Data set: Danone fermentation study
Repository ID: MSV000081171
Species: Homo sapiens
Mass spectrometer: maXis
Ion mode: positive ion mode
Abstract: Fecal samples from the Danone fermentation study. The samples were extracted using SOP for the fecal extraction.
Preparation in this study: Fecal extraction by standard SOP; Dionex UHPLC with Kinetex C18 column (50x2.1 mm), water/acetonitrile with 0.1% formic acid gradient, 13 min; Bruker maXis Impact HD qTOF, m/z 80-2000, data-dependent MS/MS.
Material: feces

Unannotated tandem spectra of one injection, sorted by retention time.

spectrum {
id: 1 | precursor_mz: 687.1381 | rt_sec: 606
n  mass/charge  Int.
1  81.0303  110
2  117.0883  135
3  175.1299  99
4  286.8664  126
5  447.3011  97
6  667.4557  165
7  667.8000  176
8  684.4805  141
9  685.4404  853
10  687.1373  999
}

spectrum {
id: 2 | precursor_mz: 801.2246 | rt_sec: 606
n  mass/charge  Int.
1  117.0900  349
2  186.8804  452
3  389.2473  328
4  429.2858  356
5  777.0388  335
6  797.5492  637
7  799.2365  349
8  799.5574  684
9  799.6647  349
10  801.2261  999
}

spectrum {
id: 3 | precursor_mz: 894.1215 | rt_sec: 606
n  mass/charge  Int.
1  87.0438  123
2  226.9560  123
3  273.1850  96
4  539.2403  216
5  841.5729  183
6  842.5767  116
7  891.1288  116
8  891.6412  211
9  892.1419  137
10  894.1230  999
}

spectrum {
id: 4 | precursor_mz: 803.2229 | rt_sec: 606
n  mass/charge  Int.
1  87.0451  322
2  200.1201  109
3  341.1921  110
4  783.8805  144
5  784.2156  194
6  800.5594  222
7  800.8735  281
8  801.2310  397
9  801.5635  263
10  803.2215  999
}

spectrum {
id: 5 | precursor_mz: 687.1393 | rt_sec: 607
n  mass/charge  Int.
1  175.1330  91
2  215.1494  98
3  233.1694  104
4  667.4579  81
5  668.1213  94
6  684.4501  109
7  684.8151  96
8  685.1295  81
9  685.4365  567
10  687.1382  999
}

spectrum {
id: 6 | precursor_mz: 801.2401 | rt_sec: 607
n  mass/charge  Int.
1  87.0432  799
2  99.0822  504
3  117.0884  504
4  200.1271  656
5  215.1649  713
6  798.6151  533
7  798.9028  666
8  799.2431  999
9  799.5306  761
10  799.6333  666
}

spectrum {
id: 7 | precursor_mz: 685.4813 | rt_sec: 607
n  mass/charge  Int.
1  117.0896  805
2  175.1314  592
3  186.1275  601
4  215.1487  999
5  247.8252  574
6  337.1102  712
7  439.2844  564
8  447.3031  537
9  563.3742  703
10  680.4755  574
}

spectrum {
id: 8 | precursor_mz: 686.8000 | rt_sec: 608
n  mass/charge  Int.
1  87.0433  57
2  117.0898  88
3  175.1355  131
4  247.8317  71
5  447.2991  48
6  667.7814  97
7  684.4771  94
8  684.8062  66
9  685.1456  90
10  686.8033  999
}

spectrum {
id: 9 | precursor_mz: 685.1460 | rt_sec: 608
n  mass/charge  Int.
1  87.0399  638
2  117.0907  999
3  200.1226  695
4  215.1479  656
5  233.1736  999
6  248.1671  713
7  367.1497  599
8  467.3074  619
9  496.3373  628
10  661.4934  647
}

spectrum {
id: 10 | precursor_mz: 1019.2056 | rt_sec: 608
n  mass/charge  Int.
1  99.0814  95
2  989.6783  97
3  990.1615  104
4  1015.2240  119
5  1015.7331  100
6  1016.2266  167
7  1016.7397  106
8  1017.2342  174
9  1017.6909  635
10  1019.2114  999
}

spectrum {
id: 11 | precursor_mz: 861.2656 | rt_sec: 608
n  mass/charge  Int.
1  87.0442  96
2  117.0926  75
3  802.2133  77
4  802.8813  112
5  803.2142  186
6  858.5949  132
7  858.9250  195
8  859.2687  240
9  859.6197  273
10  861.2657  999
}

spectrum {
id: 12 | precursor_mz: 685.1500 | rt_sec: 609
n  mass/charge  Int.
1  87.0438  428
2  99.0791  437
3  117.0898  999
4  175.1320  528
5  186.1234  495
6  215.1434  437
7  337.1042  462
8  554.3719  441
9  683.4374  425
10  685.1545  616
}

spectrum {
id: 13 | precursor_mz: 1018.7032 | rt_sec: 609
n  mass/charge  Int.
1  881.5554  78
2  931.1041  46
3  979.6506  50
4  989.7238  57
5  995.1985  74
6  1015.1998  213
7  1015.7012  108
8  1016.2433  123
9  1016.7248  223
10  1018.7081  999
}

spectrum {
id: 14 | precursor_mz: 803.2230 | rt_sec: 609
n  mass/charge  Int.
1  87.0432  280
2  117.0987  61
3  203.1303  78
4  233.1720  58
5  800.5489  189
6  800.8766  365
7  801.0312  87
8  801.2236  515
9  801.5648  277
10  803.2144  999
}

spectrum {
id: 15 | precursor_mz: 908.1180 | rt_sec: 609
n  mass/charge  Int.
1  87.0437  63
2  117.0896  61
3  903.6372  76
4  904.1307  71
5  904.6157  80
6  905.1458  245
7  905.6439  207
8  906.1338  118
9  906.1702  80
10  908.1179  999
}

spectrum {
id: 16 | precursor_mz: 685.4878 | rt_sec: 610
n  mass/charge  Int.
1  87.0437  970
2  115.0768  760
3  117.0897  869
4  186.1217  710
5  233.1751  608
6  247.8372  493
7  267.1759  738
8  313.2045  695
9  429.2838  738
10  685.4900  999
}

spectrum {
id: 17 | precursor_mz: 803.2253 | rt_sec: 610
n  mass/charge  Int.
1  81.0307  159
2  87.0448  228
3  157.1238  99
4  233.1785  135
5  783.8848  104
6  800.5402  231
7  800.8954  401
8  801.2188  430
9  801.5645  182
10  803.2163  999
}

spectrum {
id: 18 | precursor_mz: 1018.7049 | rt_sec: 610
n  mass/charge  Int.
1  87.0422  61
2  175.1309  61
3  185.1176  49
4  337.1091  54
5  995.1835  51
6  1015.2151  91
7  1015.7036  197
8  1016.2023  125
9  1016.7294  116
10  1018.7059  999
}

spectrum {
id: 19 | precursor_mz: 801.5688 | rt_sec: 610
n  mass/charge  Int.
1  87.0432  981
2  117.0900  340
3  258.1631  215
4  285.2117  201
5  679.4589  243
6  783.8796  281
7  784.1999  201
8  799.2382  305
9  799.6027  194
10  801.5663  999
}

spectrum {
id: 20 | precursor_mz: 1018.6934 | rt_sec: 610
n  mass/charge  Int.
1  87.0444  96
2  995.1823  63
3  996.1790  35
4  1015.2090  211
5  1015.6349  35
6  1015.7069  293
7  1016.2258  201
8  1016.6405  36
9  1016.7193  112
10  1018.7027  999
}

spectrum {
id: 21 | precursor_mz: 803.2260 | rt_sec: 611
n  mass/charge  Int.
1  87.0413  164
2  117.0910  68
3  255.1586  60
4  337.1080  75
5  525.3526  76
6  800.5651  186
7  800.8828  251
8  801.2331  202
9  801.5657  235
10  803.2201  999
}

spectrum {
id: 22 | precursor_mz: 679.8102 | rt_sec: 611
n  mass/charge  Int.
1  87.0421  44
2  117.0917  81
3  337.1062  472
4  338.1107  54
5  365.1343  999
6  366.1385  177
7  676.7876  91
8  677.1295  58
9  677.4091  201
10  677.7972  43
}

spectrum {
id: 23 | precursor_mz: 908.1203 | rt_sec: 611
n  mass/charge  Int.
1  101.0961  81
2  157.1187  99
3  215.1432  87
4  879.6006  73
5  884.6130  127
6  905.1396  281
7  905.2831  82
8  905.6428  223
9  906.1550  121
10  908.1229  999
}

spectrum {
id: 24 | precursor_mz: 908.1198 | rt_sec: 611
n  mass/charge  Int.
1  99.0771  72
2  337.1076  142
3  884.6104  70
4  903.6412  102
5  904.1155  138
6  904.6317  80
7  905.1392  397
8  905.6418  425
9  906.1534  253
10  908.1146  999
}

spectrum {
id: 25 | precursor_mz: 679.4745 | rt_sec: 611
n  mass/charge  Int.
1  101.0967  103
2  186.1228  62
3  337.1058  577
4  338.1086  135
5  365.1363  999
6  366.1407  251
7  676.4501  83
8  677.1358  80
9  677.4100  290
10  677.5974  68
}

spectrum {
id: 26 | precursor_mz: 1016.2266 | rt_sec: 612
n  mass/charge  Int.
1  87.0444  785
2  233.1766  274
3  621.4166  200
4  737.4971  271
5  795.5494  197
6  994.6668  348
7  995.1794  458
8  1012.7381  227
9  1013.2365  177
10  1016.2222  999
}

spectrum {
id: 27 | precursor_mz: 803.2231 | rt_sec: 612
n  mass/charge  Int.
1  87.0451  174
2  117.0881  81
3  182.1286  52
4  429.2825  54
5  496.3395  57
6  800.5614  246
7  800.8942  291
8  801.2292  206
9  801.5684  258
10  803.2216  999
}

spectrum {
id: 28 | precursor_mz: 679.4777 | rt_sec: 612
n  mass/charge  Int.
1  117.0904  63
2  247.8347  80
3  337.1047  428
4  338.1075  119
5  365.1358  999
6  366.1385  240
7  389.2543  49
8  621.4316  57
9  676.7843  70
10  677.4103  336
}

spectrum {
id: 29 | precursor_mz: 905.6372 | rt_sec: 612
n  mass/charge  Int.
1  158.1261  233
2  863.5809  240
3  884.6194  339
4  900.7257  168
5  901.5935  599
6  902.0991  992
7  902.6139  999
8  903.1213  979
9  903.6378  335
10  905.6353  654
}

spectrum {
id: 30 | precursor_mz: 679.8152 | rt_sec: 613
n  mass/charge  Int.
1  81.0321  64
2  87.0425  101
3  175.1339  98
4  267.1815  64
5  337.1050  409
6  365.1370  999
7  366.1387  398
8  496.3336  67
9  676.4523  70
10  677.4094  304
}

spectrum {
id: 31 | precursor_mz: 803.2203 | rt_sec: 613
n  mass/charge  Int.
1  87.0446  112
2  145.0851  51
3  583.3970  54
4  795.5365  70
5  799.5681  57
6  800.5544  226
7  800.8901  238
8  801.2220  153
9  801.5682  302
10  803.2205  999
}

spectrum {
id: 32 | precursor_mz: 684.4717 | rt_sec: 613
n  mass/charge  Int.
1  87.0443  999
2  117.0911  949
3  175.1356  518
4  305.8770  485
5  389.2576  468
6  447.2983  471
7  505.3354  504
8  563.3850  538
9  679.4578  645
10  684.4662  895
}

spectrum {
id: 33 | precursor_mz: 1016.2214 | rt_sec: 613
n  mass/charge  Int.
1  81.0328  204
2  87.0439  941
3  447.2986  283
4  563.3843  289
5  621.4174  244
6  853.5775  231
7  994.6826  505
8  995.6995  247
9  1014.2504  240
10  1016.2165  999
}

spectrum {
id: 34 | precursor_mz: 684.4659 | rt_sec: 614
n  mass/charge  Int.
1  81.0301  516
2  87.0445  960
3  117.0901  999
4  175.1339  547
5  186.1254  494
6  247.8309  522
7  273.1848  449
8  389.2476  639
9  447.2909  483
10  505.3343  516
}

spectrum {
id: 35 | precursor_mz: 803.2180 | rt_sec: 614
n  mass/charge  Int.
1  87.0429  97
2  337.1086  84
3  525.3549  66
4  796.5454  63
5  799.9153  60
6  800.5447  158
7  800.8833  170
8  801.2230  334
9  801.5677  243
10  803.2198  999
}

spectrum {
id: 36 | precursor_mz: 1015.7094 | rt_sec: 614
n  mass/charge  Int.
1  87.0457  654
2  117.0922  216
3  447.2961  315
4  457.2823  256
5  795.5467  372
6  994.6763  319
7  995.1643  432
8  995.6708  398
9  996.1961  242
10  1015.6974  999
}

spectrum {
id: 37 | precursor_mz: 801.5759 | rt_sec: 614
n  mass/charge  Int.
1  87.0442  767
2  157.1070  275
3  175.1333  256
4  233.1743  425
5  496.3221  271
6  533.3366  311
7  612.4018  299
8  798.9005  476
9  799.5464  267
10  801.5697  999
}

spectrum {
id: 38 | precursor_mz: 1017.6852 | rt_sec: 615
n  mass/charge  Int.
1  87.0432  109
2  117.0884  76
3  145.0844  40
4  203.1272  38
5  795.5439  45
6  995.1740  72
7  995.6759  44
8  1015.2083  275
9  1015.7065  204
10  1017.6860  999
}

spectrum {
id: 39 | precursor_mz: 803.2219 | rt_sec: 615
n  mass/charge  Int.
1  87.0447  133
2  99.0774  63
3  175.1333  79
4  229.1424  87
5  800.5514  213
6  800.8822  172
7  801.2281  183
8  801.2859  104
9  801.5673  253
10  803.2230  999
}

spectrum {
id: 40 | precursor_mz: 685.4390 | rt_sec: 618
n  mass/charge  Int.
1  117.0909  18
2  267.1805  10
3  305.8736  9
4  389.2527  10
5  467.3066  9
6  505.3369  10
7  621.4216  11
8  665.4648  11
9  679.4724  11
10  685.4381  999
}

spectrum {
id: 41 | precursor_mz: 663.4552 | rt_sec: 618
n  mass/charge  Int.
1  327.0793  337
2  383.1389  231
3  439.2042  427
4  495.2675  999
5  496.2858  110
6  551.3247  330
7  552.3306  244
8  607.3939  278
9  608.3997  284
10  663.4584  783
}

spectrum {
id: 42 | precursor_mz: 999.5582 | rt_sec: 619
n  mass/charge  Int.
1  285.0131  11
2  337.1065  999
3  338.1095  124
4  339.1200  31
5  341.2318  16
6  685.4412  196
7  686.4388  95
8  995.6719  15
9  996.1889  11
10  999.5477  24
}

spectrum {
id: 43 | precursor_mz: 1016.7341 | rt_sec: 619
n  mass/charge  Int.
1  87.0438  705
2  389.2564  301
3  563.3800  404
4  737.5040  376
5  796.5434  297
6  853.5822  297
7  911.6321  297
8  995.1696  401
9  1015.2174  999
10  1016.7198  895
}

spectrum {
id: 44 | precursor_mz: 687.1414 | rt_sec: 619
n  mass/charge  Int.
1  81.0304  18
2  87.0447  20
3  99.0815  18
4  186.1243  19
5  215.1467  17
6  325.2217  21
7  679.4656  23
8  685.1500  40
9  685.4377  999
10  687.1400  699
}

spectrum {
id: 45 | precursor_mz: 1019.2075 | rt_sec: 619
n  mass/charge  Int.
1  87.0441  45
2  563.3870  29
3  995.6812  33
4  1015.2112  66
5  1015.7043  66
6  1016.2264  124
7  1016.7357  100
8  1017.2281  52
9  1017.6871  372
10  1019.2137  999
}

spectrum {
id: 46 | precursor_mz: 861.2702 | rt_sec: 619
n  mass/charge  Int.
1  117.0890  41
2  438.2973  35
3  447.3003  43
4  738.5132  40
5  803.2153  63
6  857.6732  45
7  858.6269  41
8  859.2723  124
9  859.6111  141
10  861.2682  999
}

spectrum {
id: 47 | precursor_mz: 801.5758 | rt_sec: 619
n  mass/charge  Int.
1  99.0792  590
2  175.1355  744
3  186.1229  543
4  438.2953  818
5  447.2963  583
6  467.3094  610
7  621.4198  704
8  737.5071  530
9  795.5434  999
10  796.2290  563
}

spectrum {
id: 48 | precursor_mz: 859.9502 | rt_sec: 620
n  mass/charge  Int.
1  158.9650  310
2  175.1346  305
3  215.1470  324
4  496.3304  314
5  583.3976  394
6  802.8924  431
7  803.2300  483
8  803.5619  525
9  857.6719  553
10  859.9527  999
}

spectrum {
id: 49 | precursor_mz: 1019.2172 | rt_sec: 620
n  mass/charge  Int.
1  313.2006  29
2  621.4205  56
3  795.5373  30
4  1015.2073  65
5  1015.7199  40
6  1016.2285  103
7  1016.7251  129
8  1017.2355  95
9  1017.6863  217
10  1019.2136  999
}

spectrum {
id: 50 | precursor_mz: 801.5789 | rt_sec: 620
n  mass/charge  Int.
1  117.0910  318
2  331.2083  285
3  496.3300  331
4  670.4627  272
5  687.1396  302
6  737.5149  302
7  797.5782  276
8  799.5714  315
9  799.9206  412
10  801.5731  999
}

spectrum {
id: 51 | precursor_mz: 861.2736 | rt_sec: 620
n  mass/charge  Int.
1  81.0309  72
2  101.0940  59
3  525.3492  64
4  737.5027  62
5  803.2188  89
6  858.5986  55
7  858.9498  57
8  859.2687  187
9  859.6152  251
10  861.2686  999
}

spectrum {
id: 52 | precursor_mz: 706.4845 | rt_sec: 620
n  mass/charge  Int.
1  273.1715  83
2  365.1365  999
3  366.1415  228
4  686.8081  264
5  687.1384  497
6  687.4708  325
7  687.8022  111
8  704.4866  201
9  704.9667  110
10  706.4833  297
}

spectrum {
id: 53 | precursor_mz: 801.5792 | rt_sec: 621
n  mass/charge  Int.
1  87.0433  234
2  233.1759  200
3  389.2497  213
4  438.2953  257
5  496.3296  195
6  496.8336  188
7  679.4659  331
8  795.5551  300
9  799.5901  232
10  801.5740  999
}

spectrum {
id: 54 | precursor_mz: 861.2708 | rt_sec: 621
n  mass/charge  Int.
1  496.3275  79
2  503.3195  47
3  583.8870  47
4  803.2193  49
5  803.5513  88
6  857.6844  50
7  858.6002  62
8  859.2780  127
9  859.6167  231
10  861.2686  999
}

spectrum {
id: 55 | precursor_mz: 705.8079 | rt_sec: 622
n  mass/charge  Int.
1  87.0462  222
2  99.0768  106
3  117.0906  92
4  337.1042  113
5  365.1373  999
6  366.1388  286
7  686.8069  271
8  687.1249  166
9  704.1613  262
10  705.8046  824
}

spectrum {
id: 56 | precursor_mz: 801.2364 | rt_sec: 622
n  mass/charge  Int.
1  99.0798  266
2  175.1315  417
3  325.2207  275
4  496.3305  272
5  525.3657  260
6  563.3820  242
7  795.5500  789
8  796.5684  242
9  799.5684  346
10  801.2390  999
}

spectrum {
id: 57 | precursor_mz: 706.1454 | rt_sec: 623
n  mass/charge  Int.
1  337.1074  186
2  365.1367  975
3  366.1396  213
4  686.8004  229
5  687.1302  203
6  687.4724  126
7  703.8138  132
8  704.1583  167
9  704.4855  187
10  706.1439  999
}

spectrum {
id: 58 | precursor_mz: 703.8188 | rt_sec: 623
n  mass/charge  Int.
1  81.0298  98
2  87.0430  223
3  175.1326  91
4  215.1467  98
5  233.1752  111
6  365.1331  999
7  389.2492  89
8  699.9786  82
9  700.4654  111
10  701.4646  116
}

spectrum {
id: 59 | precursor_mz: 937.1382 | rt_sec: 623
n  mass/charge  Int.
1  226.9532  157
2  337.1101  198
3  861.5945  172
4  914.1404  177
5  930.6233  140
6  933.6628  137
7  934.1695  246
8  934.6625  278
9  935.1559  269
10  937.1279  999
}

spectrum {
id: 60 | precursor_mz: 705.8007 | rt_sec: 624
n  mass/charge  Int.
1  87.0426  98
2  203.1276  91
3  337.1016  97
4  365.1331  999
5  366.1393  111
6  687.1375  117
7  687.4722  89
8  703.8107  201
9  704.1504  180
10  705.8024  863
}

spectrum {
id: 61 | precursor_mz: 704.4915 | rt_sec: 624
n  mass/charge  Int.
1  87.0435  187
2  117.0888  203
3  175.1341  162
4  186.1244  229
5  215.1474  111
6  233.1688  145
7  365.1370  999
8  366.1401  167
9  669.9205  111
10  704.4855  201
}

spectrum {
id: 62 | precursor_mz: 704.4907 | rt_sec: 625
n  mass/charge  Int.
1  81.0309  201
2  87.0425  191
3  101.0946  132
4  117.0901  152
5  203.1273  129
6  215.1466  123
7  365.1353  999
8  366.1317  188
9  687.1445  120
10  701.9858  126
}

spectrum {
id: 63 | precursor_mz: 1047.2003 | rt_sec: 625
n  mass/charge  Int.
1  87.0442  172
2  99.0773  56
3  117.0903  51
4  203.1279  51
5  337.1031  50
6  1024.2070  88
7  1044.2178  219
8  1044.7314  146
9  1045.2296  153
10  1047.2061  999
}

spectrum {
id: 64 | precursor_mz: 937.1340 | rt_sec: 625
n  mass/charge  Int.
1  158.1304  58
2  337.1000  58
3  884.6193  76
4  913.6331  62
5  914.1172  62
6  933.6451  72
7  934.1445  160
8  934.6528  219
9  935.1584  158
10  937.1388  999
}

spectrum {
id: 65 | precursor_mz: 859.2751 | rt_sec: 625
n  mass/charge  Int.
1  438.2870  416
2  496.8288  412
3  737.5014  390
4  795.5487  424
5  802.8853  446
6  803.2252  999
7  803.5575  472
8  855.5561  403
9  857.6354  703
10  859.2841  738
}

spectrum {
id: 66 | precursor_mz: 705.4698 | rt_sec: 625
n  mass/charge  Int.
1  87.0435  201
2  175.1301  65
3  200.1210  79
4  267.1805  62
5  287.1858  60
6  365.1327  412
7  539.3350  65
8  690.4662  72
9  703.8167  153
10  705.4686  999
}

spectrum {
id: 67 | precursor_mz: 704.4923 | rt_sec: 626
n  mass/charge  Int.
1  81.0306  195
2  87.0426  528
3  175.1280  143
4  200.1218  151
5  229.1449  184
6  258.1650  244
7  365.1334  999
8  409.7679  154
9  496.8341  156
10  701.4691  149
}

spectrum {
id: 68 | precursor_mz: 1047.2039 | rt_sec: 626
n  mass/charge  Int.
1  87.0437  140
2  802.9050  42
3  873.5980  29
4  1023.7047  52
5  1024.1865  39
6  1025.1897  32
7  1044.2306  154
8  1044.7228  209
9  1045.2316  152
10  1047.1990  999
}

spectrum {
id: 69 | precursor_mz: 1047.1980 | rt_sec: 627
n  mass/charge  Int.
1  87.0422  39
2  559.5103  36
3  1023.6970  40
4  1024.1975  93
5  1024.7067  49
6  1025.1982  39
7  1044.2241  159
8  1044.7280  273
9  1045.2228  145
10  1047.2029  999
}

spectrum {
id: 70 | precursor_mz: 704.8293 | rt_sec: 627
n  mass/charge  Int.
1  87.0441  560
2  117.0917  195
3  186.1232  136
4  229.1429  212
5  365.1359  999
6  366.1417  159
7  679.4578  148
8  702.1636  206
9  702.5035  164
10  704.8287  295
}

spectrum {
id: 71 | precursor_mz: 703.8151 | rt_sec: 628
n  mass/charge  Int.
1  87.0428  451
2  244.1674  189
3  257.1621  165
4  273.1815  160
5  286.8572  183
6  287.1882  180
7  305.8726  170
8  365.1329  999
9  467.3115  170
10  703.8132  315
}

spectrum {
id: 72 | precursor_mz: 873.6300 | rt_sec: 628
n  mass/charge  Int.
1  87.0432  125
2  117.0908  50
3  559.4432  91
4  559.5153  999
5  560.5177  368
6  561.5218  124
7  822.5662  51
8  849.5898  58
9  870.5855  124
10  871.6036  39
}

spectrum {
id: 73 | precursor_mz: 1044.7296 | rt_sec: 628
n  mass/charge  Int.
1  87.0445  527
2  101.0969  315
3  117.0902  412
4  203.1303  242
5  226.9544  225
6  560.5215  217
7  1024.6959  298
8  1041.7563  276
9  1042.7489  251
10  1044.7275  999
}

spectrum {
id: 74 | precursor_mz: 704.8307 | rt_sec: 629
n  mass/charge  Int.
1  81.0308  235
2  87.0434  546
3  175.1349  243
4  247.8293  188
5  365.1353  999
6  371.2370  178
7  389.2522  255
8  438.2916  195
9  563.3748  290
10  704.8225  539
}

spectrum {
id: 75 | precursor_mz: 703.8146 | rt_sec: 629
n  mass/charge  Int.
1  87.0447  936
2  117.0882  474
3  267.1772  393
4  363.9124  264
5  365.1360  999
6  389.2498  416
7  447.2879  494
8  679.4591  382
9  700.4777  350
10  703.8126  796
}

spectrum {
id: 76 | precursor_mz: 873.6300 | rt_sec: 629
n  mass/charge  Int.
1  337.1029  64
2  559.5148  999
3  560.5164  464
4  561.5209  78
5  821.8906  61
6  822.2291  49
7  849.5616  58
8  870.0908  61
9  870.5903  92
10  871.1080  59
}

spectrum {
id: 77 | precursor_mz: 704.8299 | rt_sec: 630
n  mass/charge  Int.
1  81.0312  179
2  87.0428  413
3  117.0888  258
4  175.1314  232
5  215.1428  229
6  233.1750  224
7  286.8590  228
8  365.1347  999
9  438.2892  293
10  704.8260  681
}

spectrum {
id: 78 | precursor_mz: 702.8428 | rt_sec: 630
n  mass/charge  Int.
1  87.0440  909
2  117.0893  710
3  175.1322  561
4  233.1699  449
5  365.1307  864
6  438.2892  497
7  438.7926  469
8  698.9594  471
9  699.4686  999
10  699.9718  514
}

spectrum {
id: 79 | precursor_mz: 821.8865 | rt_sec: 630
n  mass/charge  Int.
1  101.0689  163
2  786.5257  121
3  802.5779  138
4  802.8879  295
5  803.2180  253
6  803.5480  184
7  804.2227  132
8  819.9048  176
9  820.2203  456
10  821.8825  999
}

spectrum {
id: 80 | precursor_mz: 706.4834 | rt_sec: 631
n  mass/charge  Int.
1  81.0303  31
2  87.0433  36
3  117.0902  42
4  305.8709  36
5  365.1349  105
6  703.8101  67
7  704.1487  86
8  704.4879  89
9  704.8365  108
10  706.4813  999
}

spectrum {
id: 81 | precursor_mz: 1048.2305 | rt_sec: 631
n  mass/charge  Int.
1  87.0435  89
2  200.1225  66
3  1024.1899  80
4  1024.6990  58
5  1044.2238  177
6  1044.7184  107
7  1045.2285  205
8  1045.7546  104
9  1046.6998  751
10  1048.2305  999
}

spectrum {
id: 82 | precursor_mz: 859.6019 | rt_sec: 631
n  mass/charge  Int.
1  81.0301  258
2  559.5207  293
3  737.5002  335
4  777.5293  256
5  795.5455  323
6  802.8853  418
7  803.2143  413
8  853.5856  305
9  857.6261  344
10  859.6082  999
}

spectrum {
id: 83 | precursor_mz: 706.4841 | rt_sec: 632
n  mass/charge  Int.
1  87.0432  46
2  117.0900  44
3  186.1239  50
4  215.1438  28
5  365.1340  126
6  447.2889  29
7  704.1462  46
8  704.4921  97
9  704.8295  112
10  706.4835  999
}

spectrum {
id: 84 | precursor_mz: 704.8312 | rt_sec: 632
n  mass/charge  Int.
1  81.0307  246
2  117.0881  436
3  175.1348  251
4  233.1774  244
5  325.2196  317
6  365.1322  999
7  467.3025  257
8  621.4154  286
9  679.4553  264
10  704.8221  825
}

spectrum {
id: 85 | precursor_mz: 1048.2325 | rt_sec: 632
n  mass/charge  Int.
1  87.0438  43
2  1023.6908  47
3  1024.2014  57
4  1044.2277  130
5  1044.7279  164
6  1045.2443  146
7  1045.7458  169
8  1046.2509  74
9  1046.7036  579
10  1048.2264  999
}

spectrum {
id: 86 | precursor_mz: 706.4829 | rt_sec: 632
n  mass/charge  Int.
1  87.0434  33
2  117.0905  42
3  305.8747  32
4  365.1327  90
5  366.1381  25
6  679.4583  24
7  704.1490  34
8  704.4910  88
9  704.8292  68
10  706.4829  999
}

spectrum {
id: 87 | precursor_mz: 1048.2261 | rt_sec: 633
n  mass/charge  Int.
1  87.0421  44
2  447.2875  39
3  563.3799  41
4  1044.2164  69
5  1044.7343  87
6  1045.2385  86
7  1045.7488  129
8  1046.2502  92
9  1046.7046  497
10  1048.2261  999
}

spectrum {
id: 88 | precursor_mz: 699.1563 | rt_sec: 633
n  mass/charge  Int.
1  87.0444  999
2  175.1321  597
3  186.1227  570
4  447.2955  630
5  467.3051  679
6  525.3297  500
7  554.3650  657
8  563.3777  543
9  679.4662  700
10  695.4714  614
}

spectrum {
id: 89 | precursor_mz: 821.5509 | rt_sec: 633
n  mass/charge  Int.
1  99.0796  115
2  175.1355  150
3  706.4846  120
4  802.8914  221
5  803.2071  244
6  817.6886  147
7  818.5614  140
8  818.9204  150
9  819.9052  209
10  821.5488  999
}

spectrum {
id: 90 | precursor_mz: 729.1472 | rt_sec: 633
n  mass/charge  Int.
1  337.0966  88
2  685.4307  999
3  686.4399  506
4  687.4460  183
5  705.4641  83
6  706.1540  369
7  706.4781  318
8  706.8143  171
9  725.8190  113
10  727.4724  534
}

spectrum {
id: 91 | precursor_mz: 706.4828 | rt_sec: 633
n  mass/charge  Int.
1  87.0424  23
2  117.0895  27
3  186.1241  24
4  247.8296  26
5  365.1354  76
6  366.1436  23
7  703.8228  24
8  704.4953  65
9  704.8303  87
10  706.4831  999
}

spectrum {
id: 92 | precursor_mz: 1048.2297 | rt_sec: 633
n  mass/charge  Int.
1  621.4160  31
2  622.4269  41
3  737.4985  37
4  1044.2303  53
5  1044.7435  42
6  1045.2363  80
7  1045.7389  70
8  1046.2543  102
9  1046.7069  262
10  1048.2295  999
}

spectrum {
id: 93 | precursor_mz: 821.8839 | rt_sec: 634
n  mass/charge  Int.
1  226.9505  110
2  233.1781  122
3  803.2249  147
4  803.5638  173
5  818.5714  115
6  818.9146  168
7  819.7006  137
8  819.9052  457
9  820.2358  401
10  821.8883  999
}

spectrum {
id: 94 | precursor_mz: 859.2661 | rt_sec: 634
n  mass/charge  Int.
1  117.0898  328
2  305.8718  302
3  505.3315  342
4  795.5293  302
5  802.8738  338
6  803.5632  348
7  853.5823  338
8  855.5747  411
9  857.6700  306
10  859.2697  999
}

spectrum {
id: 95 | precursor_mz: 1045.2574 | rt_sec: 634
n  mass/charge  Int.
1  447.2852  511
2  563.3813  633
3  679.4591  999
4  706.8121  566
5  737.5019  544
6  795.5278  599
7  853.5720  699
8  1024.2162  533
9  1024.6981  810
10  1042.7483  644
}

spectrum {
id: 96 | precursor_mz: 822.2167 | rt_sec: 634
n  mass/charge  Int.
1  337.1100  127
2  706.4893  96
3  802.8937  170
4  803.2162  432
5  803.5575  140
6  818.5663  177
7  819.9040  344
8  820.2311  496
9  820.5649  490
10  822.2224  999
}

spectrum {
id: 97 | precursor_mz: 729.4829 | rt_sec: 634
n  mass/charge  Int.
1  87.0445  249
2  685.4334  999
3  686.4321  480
4  705.4698  159
5  706.1496  999
6  706.4875  663
7  706.8215  384
8  725.8299  237
9  727.4745  732
10  727.9794  625
}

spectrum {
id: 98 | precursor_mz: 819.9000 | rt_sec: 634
n  mass/charge  Int.
1  87.0429  561
2  706.1521  354
3  786.5339  251
4  803.2144  290
5  803.8909  344
6  815.5665  531
7  816.0539  999
8  816.5740  891
9  817.0588  453
10  819.8932  768
}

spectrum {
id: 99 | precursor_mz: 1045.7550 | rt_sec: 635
n  mass/charge  Int.
1  87.0430  297
2  389.2453  174
3  447.2981  242
4  563.3774  232
5  679.4653  249
6  737.4948  419
7  795.5476  409
8  912.6247  177
9  1044.2211  552
10  1045.7489  999
}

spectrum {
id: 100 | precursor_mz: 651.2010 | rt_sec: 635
n  mass/charge  Int.
1  305.8732  37
2  307.7007  29
3  337.1049  999
4  338.1062  205
5  647.4193  62
6  647.4540  44
7  647.7539  36
8  648.4354  131
9  649.4016  65
10  649.4488  46
}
